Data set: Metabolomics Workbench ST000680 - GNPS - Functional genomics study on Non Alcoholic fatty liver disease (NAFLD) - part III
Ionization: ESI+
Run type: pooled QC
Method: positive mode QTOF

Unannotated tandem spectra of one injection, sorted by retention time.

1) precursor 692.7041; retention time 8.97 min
strong (>30%): 301.1408 413.2647 414.2696 692.6985
medium (5-30%): 59.0643 302.1425 657.5824
weak (<5%): 264.2611 657.6361 674.6632 675.5678 675.6356 675.6590 675.7158

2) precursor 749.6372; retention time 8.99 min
strong (>30%): 749.6335
medium (5-30%): 709.3642
weak (<5%): 59.0623 86.0713 88.1123 433.3496 632.6168 650.6609 662.6686 685.6434 714.6129 731.7114 732.7178

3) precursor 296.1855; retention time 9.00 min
strong (>30%): 149.0232
medium (5-30%): 205.0867 279.1613
weak (<5%): 121.0271

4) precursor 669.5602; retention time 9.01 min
strong (>30%): 369.3520 669.5637
medium (5-30%): 301.2194
weak (<5%): 97.1031 147.1201 149.1312 201.1677 215.1812 217.1997 257.2248 367.3311 370.3481 620.6126 634.6047

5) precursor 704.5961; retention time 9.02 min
strong (>30%): 369.3533 669.5598 704.5989
medium (5-30%): 175.1472 686.6863
weak (<5%): 133.0989 135.1209 147.1176 161.1330 184.0709 189.1595 273.2550 367.3373 686.6181

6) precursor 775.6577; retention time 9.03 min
strong (>30%): 59.0622 445.2053 715.4492
medium (5-30%): 184.0712 674.6126 674.6425
weak (<5%): 223.0816 715.4739

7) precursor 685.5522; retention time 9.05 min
strong (>30%): 440.3797 467.4059 468.4112
medium (5-30%): 317.2071 411.3403 439.3766 496.4420
weak (<5%): 183.1743 299.1942 412.3490 495.4416 683.4103

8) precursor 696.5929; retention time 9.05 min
strong (>30%): 369.3485 696.5919
medium (5-30%): 293.2117 311.2215 397.3280 581.5460 678.6738 679.5540
weak (<5%): 147.1156 161.1321 370.3593 439.3690 563.4972 661.5536

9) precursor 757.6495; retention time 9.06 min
strong (>30%): 757.6459
weak (<5%): 59.0636 184.0730 367.1709 367.2542 672.6224 675.6333 675.6677 689.5957

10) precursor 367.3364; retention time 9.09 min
strong (>30%): 88.1133 367.3376
medium (5-30%): 89.1157
weak (<5%): 81.0718 107.0841 131.0884 145.0997 147.1142 159.1187 175.1481 219.2083 247.2443 322.3004 322.3194

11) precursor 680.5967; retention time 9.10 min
strong (>30%): 663.4534
medium (5-30%): 369.3509 495.2671 551.3281 607.3903 645.5635
weak (<5%): 367.3329 383.1442 439.2052

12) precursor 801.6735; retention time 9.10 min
strong (>30%): 801.6761
medium (5-30%): 184.0723 219.1743
weak (<5%): 59.0623 88.1132 102.1259 369.3438 551.4893 741.4006 743.4678 752.6185

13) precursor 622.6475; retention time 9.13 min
strong (>30%): 622.6442
medium (5-30%): 268.2987 354.3773 604.6416 605.6219
weak (<5%): 286.3153 311.2958 321.2729 325.3124 338.3407 604.6890 605.5364 605.5892 605.6488

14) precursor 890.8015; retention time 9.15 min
strong (>30%): 855.7396
medium (5-30%): 573.4850 575.5007 577.5149 599.4991
weak (<5%): 243.2088 261.2207 579.5199 598.4891 601.5192 837.7320 872.7647 873.7447

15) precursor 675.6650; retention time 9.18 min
strong (>30%): 640.6283
medium (5-30%): 360.3520 675.6652
weak (<5%): 658.6375

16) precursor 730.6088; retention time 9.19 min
strong (>30%): 369.3525 730.6066
medium (5-30%): 695.5667
weak (<5%): 189.1575 203.1712 215.1769 233.2233 259.2445 285.2643 309.2210 325.2151 327.2273 367.3289 695.6054

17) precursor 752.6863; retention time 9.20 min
strong (>30%): 88.1128
medium (5-30%): 59.0626 89.1150 361.2807 523.4794 647.6647 669.6385 699.6819 699.7286 711.3730 735.7078
weak (<5%): 59.0704

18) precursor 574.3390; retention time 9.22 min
strong (>30%): 149.0224 205.0854 279.1572
medium (5-30%): 296.1923
weak (<5%): 121.0255 296.1796 574.3460

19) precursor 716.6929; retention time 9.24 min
strong (>30%): 716.6877
medium (5-30%): 59.0625
weak (<5%): 429.2841 699.5822 699.6102 714.4096 714.4471

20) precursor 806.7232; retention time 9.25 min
strong (>30%): 575.5010
medium (5-30%): 519.4426 547.4722 549.4899 577.5186 603.5380 702.5993
weak (<5%): 88.1111 415.2786 533.4102 747.4748 771.4541 789.6392 789.6666

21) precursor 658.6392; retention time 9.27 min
strong (>30%): 640.6263
medium (5-30%): 360.3506 658.6440

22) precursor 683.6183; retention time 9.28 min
strong (>30%): 369.3510 370.3544 648.5793 683.6252
medium (5-30%): 367.3338 368.3378
weak (<5%): 147.1161 161.1300 175.1479 233.2267 257.2324 279.2319 280.2314 666.4669

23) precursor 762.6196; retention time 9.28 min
strong (>30%): 463.3773 465.3926 491.4086 545.4519 573.4852 601.5147 680.6188
medium (5-30%): 467.4073 489.3934 517.4210 519.4359 547.4699 575.5050 745.6311

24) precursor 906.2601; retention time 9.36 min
strong (>30%): 906.2557
medium (5-30%): 355.0688 429.0884
weak (<5%): 147.0652 207.0315 221.0840 266.9976 281.0504 295.0991 341.0164 400.9800 415.0352 503.1022 889.2372

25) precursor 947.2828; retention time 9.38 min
strong (>30%): 947.2823
weak (<5%): 59.0627

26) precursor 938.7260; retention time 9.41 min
strong (>30%): 577.5167 903.7429 921.7458
medium (5-30%): 309.2202 575.5010 593.4590 601.5189 603.5364 621.4957 639.4979 647.5013 665.5093
weak (<5%): 291.2095 641.5073

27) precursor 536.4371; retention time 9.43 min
strong (>30%): 444.3788 467.3756 536.4438
medium (5-30%): 145.0988 269.2256 281.0508 375.2972 476.2101
weak (<5%): 135.1188 147.1214 156.0956 233.1395 235.1470 247.1515

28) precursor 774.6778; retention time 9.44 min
strong (>30%): 774.6667
medium (5-30%): 88.1127 518.4969 520.4964 715.4576 717.5950
weak (<5%): 111.0903 184.0719 501.3807 573.4899 756.5204 756.5682 756.7177 756.7507

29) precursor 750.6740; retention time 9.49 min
strong (>30%): 88.1129 750.6664
medium (5-30%): 477.3983 479.4103 549.4874
weak (<5%): 451.3780 453.3963 491.4153 493.4205 521.4572 563.5072 577.5184 715.7095 748.2501

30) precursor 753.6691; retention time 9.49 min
strong (>30%): 753.6707
medium (5-30%): 59.0640
weak (<5%): 88.1117 368.3329 370.3564 551.3774 718.6776

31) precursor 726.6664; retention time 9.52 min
strong (>30%): 726.6564
medium (5-30%): 453.3989 467.4026 481.4234 509.4612 537.4866
weak (<5%): 439.3792 453.3781 467.4265 495.4402 523.4738 537.5040 685.4243 709.5179

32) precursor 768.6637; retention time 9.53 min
strong (>30%): 768.6622
medium (5-30%): 151.0732 184.0714 579.5407 751.6192 751.6439
weak (<5%): 468.4058 495.4315 522.4490 523.4630 550.4815 551.4518 579.5113 627.5362

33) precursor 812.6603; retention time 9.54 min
strong (>30%): 184.0730 197.0799 551.5036 795.6400
medium (5-30%): 313.2722 545.4624 575.5247 577.5530 601.5200 710.3754 744.6352 752.3929 752.4568 795.6064

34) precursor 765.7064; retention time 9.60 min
strong (>30%): 466.3937 467.4062 468.4106 491.4092 492.4116 520.4396 548.4736 576.5079
medium (5-30%): 465.3911 519.4396 550.4889 575.5043 578.5215 604.5372

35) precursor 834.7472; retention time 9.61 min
strong (>30%): 523.4711 575.5040
medium (5-30%): 88.1132 521.4605 547.4690 549.4810 551.5059 561.3532 561.4465 577.4960 577.5186 603.5347 817.6941 817.7311

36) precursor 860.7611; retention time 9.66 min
strong (>30%): 549.4863
medium (5-30%): 575.5018 577.5190 601.5162 843.7043
weak (<5%): 88.1126 313.2717 547.4684 563.4839 573.4834 587.4632 589.4885 603.5278 615.4943

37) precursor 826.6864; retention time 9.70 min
strong (>30%): 826.6905
medium (5-30%): 525.3976 527.4012 603.5367
weak (<5%): 184.0797 436.2701 522.4275 529.4059 542.4674 603.5994 808.5912 821.6226 821.6561 821.6838

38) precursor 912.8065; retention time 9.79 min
strong (>30%): 601.5172
medium (5-30%): 603.5312 895.7370
weak (<5%): 339.2889 599.4998 613.4797 615.4947 877.7260

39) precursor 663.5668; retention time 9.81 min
strong (>30%): 495.2641 551.3264 607.3865
medium (5-30%): 369.3534 439.2002 663.5713
weak (<5%): 295.2238 327.0783 383.1336 383.1524

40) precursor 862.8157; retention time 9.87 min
strong (>30%): 88.1126 549.4847 551.5010 575.4988 577.5115 603.5338
medium (5-30%): 547.4717 845.7163
weak (<5%): 313.2738 339.2890 563.4730 589.4688 589.4949 859.9288

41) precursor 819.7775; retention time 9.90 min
strong (>30%): 519.4395 520.4435 521.4557 522.4583 546.4594 548.4742 574.4908 576.5054 602.5213
medium (5-30%): 545.4556 547.4717 573.4870 601.5182 802.6979

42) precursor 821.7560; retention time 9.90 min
strong (>30%): 521.4443 522.4532 523.4615 524.4645 547.4641 548.4685 549.4783 576.4992 603.5266 604.5258 804.7017
medium (5-30%): 520.4419 550.4785 575.4937

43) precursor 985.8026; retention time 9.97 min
strong (>30%): 985.7921
medium (5-30%): 900.7069 925.6662 925.7079 927.7316
weak (<5%): 59.0630 88.1126 619.4936 823.6802 849.6784 851.6965 875.7257 903.7199 926.6844

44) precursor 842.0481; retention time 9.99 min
strong (>30%): 552.5016 553.5023 575.4895
medium (5-30%): 88.0751 89.0760

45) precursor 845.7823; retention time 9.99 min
strong (>30%): 546.4598 547.4711 548.4741 549.4872 550.4901 571.4726 572.4750 574.4904 599.5023 600.5060 828.7151
medium (5-30%): 545.4553 573.4875 576.5054

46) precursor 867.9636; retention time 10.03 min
strong (>30%): 88.1135 523.4619 552.4965 578.5236 579.5275 580.5230 580.5531 593.5427 597.4640 607.5559
medium (5-30%): 116.1434 551.4976 563.7693 564.8188

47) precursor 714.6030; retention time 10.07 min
strong (>30%): 369.3525 714.6008
medium (5-30%): 367.3331 385.3430
weak (<5%): 147.1185 161.1307 189.1692 215.1900 219.2124 243.2109 259.2369 273.2601 287.2738 551.4935

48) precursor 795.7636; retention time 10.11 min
strong (>30%): 495.4390 496.4429 521.4561 522.4596 524.4739 550.4893 578.5222
medium (5-30%): 494.4258 523.4672 549.4854 551.5059 552.5043 577.5175 606.5471

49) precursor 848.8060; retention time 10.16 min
strong (>30%): 548.4742 549.4807 550.4900 551.4924 574.4902 575.4943 576.5049 577.5085 602.5213 603.5242 831.7333
medium (5-30%): 547.4709 573.4860 601.5162

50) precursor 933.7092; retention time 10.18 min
strong (>30%): 851.7036 933.7091
medium (5-30%): 102.1292 104.0699 851.6833 916.7742
weak (<5%): 103.1290 116.1439 369.3597 579.5266 612.5375 851.6613 882.7581 898.8435

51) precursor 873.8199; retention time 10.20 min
strong (>30%): 573.4869 574.4901 575.5011 576.5045 578.5201 599.5015 600.5056 602.5198 856.7451
medium (5-30%): 263.2375 577.5173 601.5189 838.7385 870.9846

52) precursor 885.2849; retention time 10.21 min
strong (>30%): 563.4995 575.5040 576.5046 866.8327 867.8246 885.2933
medium (5-30%): 574.4894 580.8239 581.8358 599.5020 600.5104 602.5251 612.8752 856.7432

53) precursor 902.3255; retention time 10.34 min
strong (>30%): 579.5250 580.5229 601.5114 602.5222 603.5282 604.5368 884.7651 902.3175
medium (5-30%): 577.5132 578.5220 597.8635 600.5164 605.5396 628.5245

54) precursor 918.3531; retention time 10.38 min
strong (>30%): 613.8892 918.3491
medium (5-30%): 612.8840 614.8964
weak (<5%): 611.8753 611.9323 615.8922 915.4128

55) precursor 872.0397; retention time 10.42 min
strong (>30%): 550.4766 551.5053 575.4995 576.5060 577.5018 577.5274 598.4877 599.4874 615.6251 855.7465
medium (5-30%): 573.4711 573.4948 599.5305 601.5264

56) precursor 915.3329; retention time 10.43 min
strong (>30%): 610.8718 611.8792 612.8854 915.3331
medium (5-30%): 609.8628 613.8908
weak (<5%): 614.8958 912.4028

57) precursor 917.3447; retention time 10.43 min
strong (>30%): 612.8844 613.8917 917.3445
medium (5-30%): 611.8792 614.8947
weak (<5%): 610.9277 914.4160

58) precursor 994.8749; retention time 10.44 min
strong (>30%): 994.8738
medium (5-30%): 88.1125
weak (<5%): 370.3484 577.5281 603.5451 991.7228

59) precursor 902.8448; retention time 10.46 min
strong (>30%): 601.5131 602.5207 603.5251 604.5355 605.5394 885.7805
medium (5-30%): 577.5130 578.5203 579.5244 599.5010 600.5060 628.5367 629.5411 867.7706

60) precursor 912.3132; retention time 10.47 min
strong (>30%): 912.3117
medium (5-30%): 591.5309 607.8576 608.8538 609.8652 610.8715 611.8794 612.8804 894.8517
weak (<5%): 602.5208 603.5335 604.5315 625.5117 895.7653

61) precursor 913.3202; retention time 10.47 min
strong (>30%): 913.3208
medium (5-30%): 591.5334 608.8578 609.8643 610.8760 611.8793 612.8862 894.8666 895.8683
weak (<5%): 264.2691 592.5368 613.8876 614.6300 625.5187

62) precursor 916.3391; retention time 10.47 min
strong (>30%): 611.8777 612.8846 916.3387
medium (5-30%): 613.8866
weak (<5%): 610.8756 614.8951 897.8976

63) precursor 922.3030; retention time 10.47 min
strong (>30%): 922.2959
weak (<5%): 577.5198 612.9035 613.9030 615.8796 616.9083 617.9172 634.8757 919.7573 919.8462

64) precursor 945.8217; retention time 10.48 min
strong (>30%): 88.1135
medium (5-30%): 74.0975 89.0720 89.1166 573.4983 604.5325 634.5950 663.4643 879.7758 928.7973 928.8508

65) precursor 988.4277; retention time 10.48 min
strong (>30%): 988.4261
medium (5-30%): 88.1135 906.7598
weak (<5%): 102.0903 905.7593

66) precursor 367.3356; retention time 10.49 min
strong (>30%): 88.1130 89.1160 367.3361
weak (<5%): 133.1041 135.1163 147.1152 159.1135 161.1326 173.1315 175.1449 241.2007 255.2106 271.2369 297.2558

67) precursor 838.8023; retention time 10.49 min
strong (>30%): 538.4859 539.4971 564.5079 565.5111 578.5215 579.5240
medium (5-30%): 523.4761 537.4800 551.5068 552.5095 553.5110 563.4927 566.5238 593.5350

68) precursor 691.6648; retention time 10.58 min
strong (>30%): 369.3511 370.3548
weak (<5%): 135.1168 147.1165 161.1325 175.1469 189.1632 233.2255 243.2114 244.2143 257.2252 259.2411 287.2734 674.5939

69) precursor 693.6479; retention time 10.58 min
strong (>30%): 370.3549 371.3564 372.3607
medium (5-30%): 369.3512
weak (<5%): 161.1304 164.1471 217.1835 229.1958 245.2178 247.2371 260.2444 288.2787 676.5806 676.6042

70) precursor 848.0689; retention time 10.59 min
strong (>30%): 549.4813 550.5022 551.4906 574.4818 574.5129 575.4842 830.8257
medium (5-30%): 550.5342 577.5040 602.5209

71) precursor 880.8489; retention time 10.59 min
strong (>30%): 578.5168 579.5226 580.5266 581.5319 605.5382 606.5421 607.5450
medium (5-30%): 577.5132 582.5483 604.5378 863.7862
weak (<5%): 576.5090 583.5483 603.5356

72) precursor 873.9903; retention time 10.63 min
strong (>30%): 576.5042 856.7380
medium (5-30%): 369.3503 574.4858 574.5107 575.4925 575.5137 577.5094 578.5176 599.4951 600.5000 600.5165 601.5153 856.7159

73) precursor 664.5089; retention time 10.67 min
strong (>30%): 369.3487 552.3292
medium (5-30%): 369.3768 496.2608 608.3694 608.4101 664.5120

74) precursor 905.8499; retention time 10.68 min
strong (>30%): 603.5213 604.5310 605.5386 606.5443 607.5552 608.5615
medium (5-30%): 575.5011 576.5020 602.5247 631.5577 632.5676 888.7964
weak (<5%): 579.5258 580.5300

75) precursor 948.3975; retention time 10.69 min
strong (>30%): 948.3912
medium (5-30%): 88.1150 603.5230 611.8768 612.8757 613.8981 643.9305 643.9523 644.9456
weak (<5%): 280.1531 299.8633 577.5245 643.9034 644.9034

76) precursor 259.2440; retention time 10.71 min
strong (>30%): 98.9773 158.0101 161.1357
medium (5-30%): 147.1136 189.1696
weak (<5%): 67.0576

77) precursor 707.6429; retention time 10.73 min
strong (>30%): 707.6357
medium (5-30%): 59.0618

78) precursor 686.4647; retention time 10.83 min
strong (>30%): 279.1540 391.2827
medium (5-30%): 149.0249 279.1685 355.0558 357.0678 371.0929 430.0629 431.0938
weak (<5%): 149.0379 167.0356 167.0438 205.0839

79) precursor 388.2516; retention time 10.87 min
strong (>30%): 371.3512
medium (5-30%): 149.1278 259.2334 370.3622 371.2327 371.3118
weak (<5%): 88.1148 129.0512 136.1177 181.1832 328.0813 371.3835

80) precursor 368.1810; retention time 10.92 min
strong (>30%): 88.1120 89.1147
medium (5-30%): 133.0986 148.1200 179.1804 217.1962 259.2367

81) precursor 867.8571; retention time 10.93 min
strong (>30%): 579.5341 580.5370
weak (<5%): 253.2519

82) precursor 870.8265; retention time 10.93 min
strong (>30%): 582.5482 870.8189
medium (5-30%): 579.5170 580.5366 581.5423 582.5266 583.5463
weak (<5%): 165.1611 573.4816 575.4918 575.5189 581.5855 595.5627 853.7534

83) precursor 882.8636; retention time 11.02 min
strong (>30%): 579.5336 580.5364 581.5403 608.5687 609.5701
medium (5-30%): 552.5083 553.5108 607.5648
weak (<5%): 551.5054 595.5509 880.0152

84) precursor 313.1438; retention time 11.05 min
strong (>30%): 91.0564 149.0216 205.0858 313.1450
medium (5-30%): 161.1286 239.0675 278.2213 295.2049 296.2152

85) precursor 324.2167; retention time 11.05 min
strong (>30%): 149.0228 324.2181
medium (5-30%): 205.0876 279.1456 279.1623

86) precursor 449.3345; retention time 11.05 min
strong (>30%): 59.0626
medium (5-30%): 58.8798 59.0944

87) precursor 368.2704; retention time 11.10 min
strong (>30%): 88.1126 89.1163 368.2700
medium (5-30%): 90.1196 199.9689 323.3163
weak (<5%): 161.1315 233.2211 259.2478

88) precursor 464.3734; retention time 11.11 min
strong (>30%): 74.0977 464.3674
medium (5-30%): 88.1126 391.2953 447.1408
weak (<5%): 431.0963

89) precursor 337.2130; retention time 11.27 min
strong (>30%): 59.0630 337.2129
weak (<5%): 254.1492 279.0899

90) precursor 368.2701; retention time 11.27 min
strong (>30%): 88.1136 89.1168 368.2723
medium (5-30%): 90.1184 281.1640
weak (<5%): 89.0216

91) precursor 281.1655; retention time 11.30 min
strong (>30%): 149.0230 150.0267 151.0272
medium (5-30%): 205.0868 206.0898 207.0890 281.1651
weak (<5%): 93.0331 121.0281 122.0330
